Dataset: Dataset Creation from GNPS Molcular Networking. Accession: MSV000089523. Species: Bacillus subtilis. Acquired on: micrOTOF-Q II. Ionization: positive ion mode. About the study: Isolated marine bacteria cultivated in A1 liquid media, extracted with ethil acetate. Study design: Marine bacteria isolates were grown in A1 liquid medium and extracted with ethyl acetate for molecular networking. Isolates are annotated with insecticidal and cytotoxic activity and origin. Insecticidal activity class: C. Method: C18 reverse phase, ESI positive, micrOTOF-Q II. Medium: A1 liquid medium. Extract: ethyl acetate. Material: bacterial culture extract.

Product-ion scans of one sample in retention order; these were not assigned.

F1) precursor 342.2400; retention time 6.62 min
strong (>30%): 111.0786 124.1173 143.1227 266.1848 277.1369 303.0239 307.2355 324.2281 325.2251 326.1250 326.2964 340.1567
medium (5-30%): 112.0533 129.0869 170.1338 285.1037 287.1263 324.1195

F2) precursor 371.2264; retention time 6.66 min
strong (>30%): 107.0465 307.1215 324.1035 349.1188 351.1544 355.1593 369.1565
medium (5-30%): 120.0529 129.0698 133.0984 135.0629 151.0883 177.1443 288.0826 290.1089 293.0563 336.0893 340.1015

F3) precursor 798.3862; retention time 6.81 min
strong (>30%): 261.1248 262.1280 521.2405
medium (5-30%): 120.0790 522.2430
weak (<5%): 263.1312 523.2410

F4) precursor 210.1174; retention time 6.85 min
strong (>30%): 91.0509 119.0474 151.0767
medium (5-30%): 92.0534 95.0480 103.0554 107.0489 108.0526 115.0576 118.0363 120.0573 136.0520 152.0814
weak (<5%): 121.0525 123.0772

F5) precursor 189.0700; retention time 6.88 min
strong (>30%): 89.0343 116.0497
medium (5-30%): 103.0405 104.0539 117.0496 128.0509 129.0566 131.0527
weak (<5%): 95.9719 107.0838 114.0320 115.9586 117.1235 118.0619 119.0658 120.0422 130.0419 132.0605

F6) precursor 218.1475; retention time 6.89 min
strong (>30%): 96.0526 108.0424 109.0521 150.0827
medium (5-30%): 94.0387 103.0578 106.0449 107.0466 115.0596 116.0578 117.0623 118.0621 120.0412 121.0462 123.0671 133.0483 141.0620 142.0745

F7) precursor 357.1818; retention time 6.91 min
strong (>30%): 357.1813
weak (<5%): 109.0427 115.0445 120.0847 131.0863 144.0773 161.0685 252.1114 266.0974 280.1115 282.3153 324.1382 333.0422 340.2592 341.1420 342.1717 355.1655 355.2962

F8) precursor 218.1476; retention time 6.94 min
strong (>30%): 108.0444 123.0658 150.0777
medium (5-30%): 96.0506 106.0421 107.0467 109.0512 119.0441 133.0476 134.0478 135.0544 151.0768 162.0771
weak (<5%): 94.0354 132.0786

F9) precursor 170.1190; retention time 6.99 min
strong (>30%): 93.0716 94.0615 95.0735 110.0921 111.0871 117.0551 128.1050
medium (5-30%): 91.0483 99.0556 107.0617 107.9133 112.0478 113.0275 115.0495 116.0512 118.0593 129.1078

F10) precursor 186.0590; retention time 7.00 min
strong (>30%): 111.9826 115.0522
medium (5-30%): 91.0526 100.0718 102.0772 103.0505 104.0434 108.0623 113.0405 116.0544 118.0625 124.0515 127.0518 128.0635 130.0593 131.0643 145.0757 174.0260

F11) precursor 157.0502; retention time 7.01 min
strong (>30%): 99.9935 111.0456 139.0574
medium (5-30%): 114.0767

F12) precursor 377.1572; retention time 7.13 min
strong (>30%): 345.1302 377.1573
medium (5-30%): 346.1313 375.1347
weak (<5%): 216.0887 357.1185

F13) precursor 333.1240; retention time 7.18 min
strong (>30%): 118.0633 130.0641 158.0583 315.1133
medium (5-30%): 105.0545 106.0663 108.0459 109.0815 117.0512 124.0928 131.0674 133.0880 174.0495 256.0802 299.0976 314.1905 316.1197 331.1660

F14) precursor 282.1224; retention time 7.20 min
strong (>30%): 265.0945 267.1224
medium (5-30%): 97.0327 98.0541 100.0852 103.0589 104.0576 109.0638 117.0517 123.0777 130.0671 131.1313 134.0887 140.0725 155.0695 265.2137 266.0837 280.1246

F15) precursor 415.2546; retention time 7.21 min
strong (>30%): 91.0476 104.0515 117.0622 131.0594 264.1179 282.1248 284.1086 337.2397 342.1480 347.0737 353.1107 368.1552 396.1605 398.1024 398.2130 399.1083 400.1983 413.1478

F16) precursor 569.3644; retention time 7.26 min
strong (>30%): 569.3633
medium (5-30%): 100.0360 261.1185
weak (<5%): 112.0388 121.0935 267.1317 279.0836 285.1404 307.1040 309.1186 310.2084 311.1530 327.1310 339.1763 451.2530 540.2093 551.3358 567.1954

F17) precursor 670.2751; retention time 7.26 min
strong (>30%): 280.0934
medium (5-30%): 261.1193 262.1126 282.1116 301.1128 304.0666 310.0580 316.0208 316.1235 317.0856 335.0839 340.0926 343.0894 411.1331 413.1734 414.0892 451.1419 639.2109

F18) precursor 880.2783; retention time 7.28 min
strong (>30%): 333.0554 334.0509 356.0766 361.0438 362.0575 363.0560 575.1443 576.1682 621.1675 622.1558
medium (5-30%): 316.0498 349.0413 359.1157 374.0725 402.0828 593.1786 611.1721 734.2003

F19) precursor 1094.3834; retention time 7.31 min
strong (>30%): 483.0877 610.1715 834.2676 852.2792 853.2778
medium (5-30%): 315.0325 316.0471 317.0563 348.0443 366.0506 389.0602 399.0814 574.1374 575.1634 592.1663 593.1609 611.1763 835.2631

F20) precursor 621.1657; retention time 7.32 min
strong (>30%): 333.0530 361.0502
medium (5-30%): 261.1225 280.1081 286.0484 315.0482 331.0668 334.0620 356.0711 358.1282 360.1180 362.1364 364.1355 402.0697 403.0732 429.1607 575.1556 619.2407

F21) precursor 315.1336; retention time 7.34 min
strong (>30%): 283.1072 315.1378
medium (5-30%): 265.1073 284.1075 297.1217
weak (<5%): 130.0631 282.1266 298.1246

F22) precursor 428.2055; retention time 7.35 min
strong (>30%): 428.2066
medium (5-30%): 104.1092 105.1100 141.0667 280.1096 291.1060 301.1228 382.1435 410.1333 411.1035
weak (<5%): 91.0525 98.0987 125.0061 260.1187 261.0939 281.1174 395.1113 426.3520

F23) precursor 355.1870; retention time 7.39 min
strong (>30%): 266.1241 309.1836 319.1583 337.1670 353.1555
medium (5-30%): 96.0473 109.0604 110.0821 115.0575 126.0524 127.1000 128.0573 140.0099 276.0874 310.1814 320.1743 322.1145 326.0932

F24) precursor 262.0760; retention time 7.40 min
strong (>30%): 103.0513 120.0789
medium (5-30%): 91.0500 104.0574 105.0687 114.0552 121.0842
weak (<5%): 98.0442

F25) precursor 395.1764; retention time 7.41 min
strong (>30%): 395.1814
medium (5-30%): 141.0697 145.0508 151.0808 162.0861 254.0032 292.1337 329.0884 335.1781 337.1971 356.0637 357.0667 357.1527 376.1506 377.1392 379.1379 380.1242 393.1686

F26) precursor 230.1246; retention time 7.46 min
strong (>30%): 91.0504
medium (5-30%): 80.0209 92.0589 103.0540 111.0346 115.0519 117.0595 126.0529 131.0815 144.0628 145.0757 212.1040
weak (<5%): 95.0113 96.0298 106.0666 123.0660 142.0865 203.1268

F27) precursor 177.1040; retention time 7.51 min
strong (>30%): 117.0579 132.0731
medium (5-30%): 91.0515 93.0164 103.1331 104.0547 105.0619 106.0571 116.0622 120.1238 133.0462 140.0543
weak (<5%): 114.9689 137.1181

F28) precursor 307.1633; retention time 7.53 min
strong (>30%): 307.1635
weak (<5%): 95.0913 96.0525 98.0559 121.0698 130.0629 136.9644 165.0675 249.1292 262.1284 272.1048 278.1342 279.1869 288.0868 289.1284 290.1450 291.0567 305.1668

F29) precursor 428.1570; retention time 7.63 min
strong (>30%): 266.1105
medium (5-30%): 109.0461 120.0723 267.1086 268.1026 409.1390 410.2078 426.1908
weak (<5%): 108.0527 112.0367 119.0450 124.0177 126.0309 146.0875 265.1207 292.1067 369.0656 377.1089

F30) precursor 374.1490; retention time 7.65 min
strong (>30%): 130.0619 315.1075 355.1904
medium (5-30%): 97.0318 100.0363 105.0558 131.0690 136.0572 158.0620 270.0768 299.2271 300.1262 316.1215 319.1610 328.1413 345.1524 358.1303 372.1774

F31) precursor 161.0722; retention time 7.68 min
strong (>30%): 89.0294 90.0374 104.0460 105.0991 108.0479 115.0455 117.0412 119.0579 120.0400 121.0411 132.0747 133.0811 134.0581 135.0676 142.0441 144.0550 161.0721
medium (5-30%): 93.0214

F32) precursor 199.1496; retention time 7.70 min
strong (>30%): 98.0543 100.0726 105.0282 115.0558 117.0572 126.1266 132.0500
medium (5-30%): 80.8924 89.0398 92.0451 99.0378 103.0516 109.0569 116.0595 120.0485 124.0691 131.9687 142.0366

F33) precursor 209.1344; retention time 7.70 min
strong (>30%): 98.0565
medium (5-30%): 109.0812 114.0906 115.0520 124.1100 125.0690 137.0686 138.1273 154.0721 155.1528 183.1497
weak (<5%): 86.0903 96.0745 97.0473 106.0634 108.0842 110.0605 153.1332

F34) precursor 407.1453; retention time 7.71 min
strong (>30%): 275.1045
medium (5-30%): 98.0603 114.0899 130.0613 276.1032 388.1672 407.1502
weak (<5%): 93.0634 138.1282 289.1415 293.0951 344.1254 389.1412 390.1554 405.1385

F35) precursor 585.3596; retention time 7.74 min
strong (>30%): 585.3597
medium (5-30%): 385.2472 386.2449
weak (<5%): 100.0330 102.0880 277.1503 300.1307 310.0756 314.1122 365.1161 376.1230 377.0860 387.2105 418.1035 450.1405 541.1944 582.2226 583.2357

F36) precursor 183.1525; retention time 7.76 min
strong (>30%): 96.0716 108.0567 109.0084 110.0564 114.0873 115.0549
medium (5-30%): 57.9191 106.0450 123.0524 134.0088

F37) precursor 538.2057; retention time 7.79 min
strong (>30%): 277.1507 310.0645 474.1974 510.2213 538.2068
medium (5-30%): 261.1147 267.0664 311.0624 326.1024 327.1298 328.0852 329.0910 371.0791 463.1350 492.2102 493.2184 520.2002 536.2515

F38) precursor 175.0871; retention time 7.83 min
strong (>30%): 103.0520 112.0220 130.0661
medium (5-30%): 102.0434 104.0578 130.1564

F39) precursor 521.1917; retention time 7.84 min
strong (>30%): 311.0956 312.1275 313.1330 329.0761 493.2076
medium (5-30%): 139.0848 267.0719 284.1361 295.1698 300.1317 309.1326 310.1276 352.0866 393.1147 475.1951 494.2223 516.2315 519.1736

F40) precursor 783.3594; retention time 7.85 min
strong (>30%): 269.0930 287.1085 573.2143 591.2323 592.2305 614.2354 615.2573
medium (5-30%): 285.1226 303.1199 305.1226 351.1530 352.1529 355.0967 399.0913 477.2322 495.2426 574.2108 593.2204

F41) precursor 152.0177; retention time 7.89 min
strong (>30%): 95.0581 97.0074 104.0100 106.9886 108.0354 108.9879 109.0827 110.0524 115.0599 122.0382 125.0025 134.0073 136.0450 138.0825
weak (<5%): 142.0277

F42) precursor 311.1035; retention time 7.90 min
strong (>30%): 118.0633 120.0394 134.0593 135.0601 295.1175 309.1628
medium (5-30%): 95.0538 103.0523 104.0475 121.0684 124.0728 127.0402 264.0991 265.1401 267.0831 291.1075 292.1747 301.0792

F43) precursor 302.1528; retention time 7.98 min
strong (>30%): 130.0640 282.1223 283.1203 284.1379 300.1365
medium (5-30%): 98.0587 103.0529 104.0488 106.0625 108.0383 114.0525 128.0440 132.0422 146.0654 157.0847 273.1220 274.1625 285.1592

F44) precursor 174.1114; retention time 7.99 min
strong (>30%): 103.0513 105.0711 131.0722
medium (5-30%): 91.0475 97.0297 102.0410 114.0325 130.0620 132.1040

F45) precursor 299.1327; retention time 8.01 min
strong (>30%): 281.1267 282.1237 299.1347
medium (5-30%): 113.0713 130.0636 132.0435 146.0614 182.0820 255.1228 265.1268 267.1116 280.1616 283.1217 284.1379 297.1332
weak (<5%): 103.0630 136.0350 257.1530

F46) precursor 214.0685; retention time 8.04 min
strong (>30%): 118.0401 136.0494
medium (5-30%): 91.0489 94.0600 103.0424 110.0652 111.0878 114.0971 115.0698 116.0562 120.0613 122.0841 123.0619 139.0791 140.0546 140.1416 146.0331 167.0900

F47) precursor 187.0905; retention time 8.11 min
strong (>30%): 104.0190 115.0568 116.0451 118.0721 120.0461 187.0890
medium (5-30%): 90.0451 91.0513 92.0465 102.0387 105.0745 117.0750 119.0587 126.0377 127.0372 128.0457 129.0435 130.0415

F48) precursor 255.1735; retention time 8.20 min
strong (>30%): 97.0591 98.0680 103.0468 109.0667 112.1087 115.0506 118.0623 121.0680 122.0634 130.1150 133.0849 140.0427 145.1169 163.1709 192.1116 226.8456 238.0704 253.1137

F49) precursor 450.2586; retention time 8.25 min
strong (>30%): 450.2575
medium (5-30%): 108.0569 296.1312 298.0811 352.0837 393.1546 448.3355
weak (<5%): 91.0491 93.0637 140.0703 268.1294 281.0704 299.0707 322.7653 323.1599 376.0747 394.1042 434.1005

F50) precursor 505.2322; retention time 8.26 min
strong (>30%): 284.1404 295.1005 313.1155 318.1587 331.1203 333.1278 409.1475 503.2116
medium (5-30%): 95.0180 285.1088 293.0988 293.1666 298.1791 339.1103 340.1318 388.0678 487.1468 489.1669

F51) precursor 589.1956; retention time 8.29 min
strong (>30%): 96.0795 283.0862 303.0798 326.1070 341.1221 344.1493 378.2051 379.1433 380.1191 397.0740 475.2224 493.2026 494.2130 495.2057 552.1702 571.2241 587.2697 587.4059

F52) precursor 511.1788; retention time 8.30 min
strong (>30%): 264.1343 299.0893 300.0404 301.0357 302.1323 303.1461 305.1463 311.1724 318.0450 319.0567 383.1061 399.1491 437.1418 450.1322 476.1485 491.1604 495.1870 509.2422

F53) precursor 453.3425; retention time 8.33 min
strong (>30%): 453.3438
medium (5-30%): 100.1081 120.0789 435.3348 436.3353
weak (<5%): 98.0579 101.1130 103.0516 105.0712 111.0423 114.0920 126.0892 154.0725 182.1536 245.1261 326.2788 336.2318 437.3374

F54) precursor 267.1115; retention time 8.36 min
strong (>30%): 107.0490 125.0728 126.0470 141.0649 173.1015 204.0456 265.1097
medium (5-30%): 95.0796 112.0720 117.0681 118.0600 121.0512 249.1360 250.0915 251.1144 263.8919 264.0160 264.7259

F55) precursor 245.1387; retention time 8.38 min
strong (>30%): 103.0525 120.0797
medium (5-30%): 98.0538 104.0558 112.0251 121.0826 125.0703 137.0702 153.0661 154.0741
weak (<5%): 91.0505 97.0426 105.0676 131.0482

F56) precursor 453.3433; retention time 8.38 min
strong (>30%): 453.3437
medium (5-30%): 100.1078 435.3319 436.3353
weak (<5%): 101.1097 103.0525 111.0429 120.0792 128.0698 245.1255 336.2295 437.3396

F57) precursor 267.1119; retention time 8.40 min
strong (>30%): 106.0827 107.0558 109.0082 109.0628 110.0484 111.0887 115.0537 116.0388 118.0635 120.0564 128.0427 130.0559 133.1087 134.0584 144.0665 147.0864 251.1196 265.0917

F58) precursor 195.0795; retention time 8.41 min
strong (>30%): 90.9294 96.0684 98.0589 107.0629 108.0797 110.0547 119.0502 120.0799 121.0086 123.0880 124.0358 125.0817 137.0844 138.0415 141.0613 153.1431
medium (5-30%): 97.0162 105.0823

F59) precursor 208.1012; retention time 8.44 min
strong (>30%): 103.0531 105.0552 106.0579 107.0526 114.0543 118.0620 130.0619 208.1019
medium (5-30%): 94.0545 102.0363 120.0780 121.0671 123.0679 126.0187 126.1488 138.1021 147.0949 148.1084

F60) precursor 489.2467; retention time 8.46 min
strong (>30%): 120.0799 154.0758
medium (5-30%): 98.0537 103.0505 121.0824 131.0472 245.1307 246.1314
weak (<5%): 105.0691 112.0271 125.0678 126.0800 130.0441

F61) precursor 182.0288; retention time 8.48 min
strong (>30%): 120.0489 164.0200
medium (5-30%): 92.0472 94.9949 98.0615 99.0122 100.0084 104.0447 109.0279 111.0038 111.9858 122.0085 123.0178 124.0250 129.9958 136.0260 138.0114 165.0258

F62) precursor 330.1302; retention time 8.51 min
strong (>30%): 312.1109 330.1298
medium (5-30%): 107.0787 108.0498 109.0713 115.0514 120.0472 125.0667 130.0623 140.0526 265.0818 266.0826 285.1207 294.1045 296.1007 311.1448 313.1179 314.1187

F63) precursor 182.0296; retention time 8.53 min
strong (>30%): 96.0018 111.9824 123.0124 124.0171 136.0203 164.0157
medium (5-30%): 94.9908 98.0095 99.0116 104.0517 111.0914 120.0464 122.0095 125.0262 126.0729 129.9925 152.0151 165.0172

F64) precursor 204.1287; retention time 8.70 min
strong (>30%): 103.0483 105.0684 107.0475 108.0407 114.0459 117.0785 121.0647 122.0594 128.0425 142.0659 147.0978 148.1039
medium (5-30%): 95.0623 105.1252 111.0900 115.0474 131.0536 135.0136

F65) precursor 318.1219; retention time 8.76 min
strong (>30%): 318.1243
medium (5-30%): 270.1107 271.1347 272.1202 299.1221 300.1181 316.1348
weak (<5%): 105.0265 107.0653 115.0483 117.0703 130.0680 155.0656 182.0919 255.0929 259.1421 301.1055 304.0998

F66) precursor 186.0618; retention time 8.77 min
strong (>30%): 126.0357
medium (5-30%): 97.0085 99.0220 112.0233 113.0303 127.0371
weak (<5%): 128.0334

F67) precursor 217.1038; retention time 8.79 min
strong (>30%): 103.0522 118.0642 130.0645
medium (5-30%): 91.0509 100.0370 119.0657 131.0676 157.0763 158.0642
weak (<5%): 104.0585 117.0559

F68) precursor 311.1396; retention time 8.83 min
strong (>30%): 103.0518 107.0478 120.0791 283.1473 311.1425
medium (5-30%): 91.0518 92.0511 105.0675 108.0592 109.0569 113.0386 114.0396 117.0573 118.0647 119.0496 121.0738 136.0745 284.1507

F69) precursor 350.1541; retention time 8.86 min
strong (>30%): 103.0527 130.0661 348.1846
medium (5-30%): 105.0545 118.0621 122.0698 136.0619 143.0746 244.0587 277.0991 289.0309 290.2136 292.1691 306.1793 330.1879 331.1620 332.1051 332.2061

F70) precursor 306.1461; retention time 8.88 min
strong (>30%): 304.1451 306.1430
medium (5-30%): 103.0536 107.0522 110.0378 115.0529 121.0695 129.0549 147.0476 148.1172 206.1211 263.1095 273.0795 274.1158 277.1216 288.1139 289.1049 290.1008

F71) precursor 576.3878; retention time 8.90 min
strong (>30%): 576.3859
medium (5-30%): 130.0634 270.0892 287.1068 295.1377 301.0746 305.0579 306.1466 332.0810 334.1078 359.1546 360.1516 361.1404 362.1414 363.1453 396.3296 414.3497 574.3466

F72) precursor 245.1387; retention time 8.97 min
strong (>30%): 98.0559 103.0524 120.0795
medium (5-30%): 91.0505 104.0575 121.0832 154.0733
weak (<5%): 105.0695 112.0271 125.0707 137.0691 153.0677

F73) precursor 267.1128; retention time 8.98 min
strong (>30%): 265.1004
medium (5-30%): 91.0470 96.0373 99.0737 103.0475 105.0692 106.0646 108.0415 110.0932 115.0514 121.0984 130.0555 134.0381 139.0526 141.0567 147.1152 167.0678 245.1192

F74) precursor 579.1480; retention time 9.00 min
strong (>30%): 271.0586 334.1197 335.0205 335.1297 336.0955 576.3849
medium (5-30%): 98.0616 266.1278 272.0664 289.0990 317.0628 325.1403 333.1276 337.1685 340.0963 382.1299 577.2312 577.3796
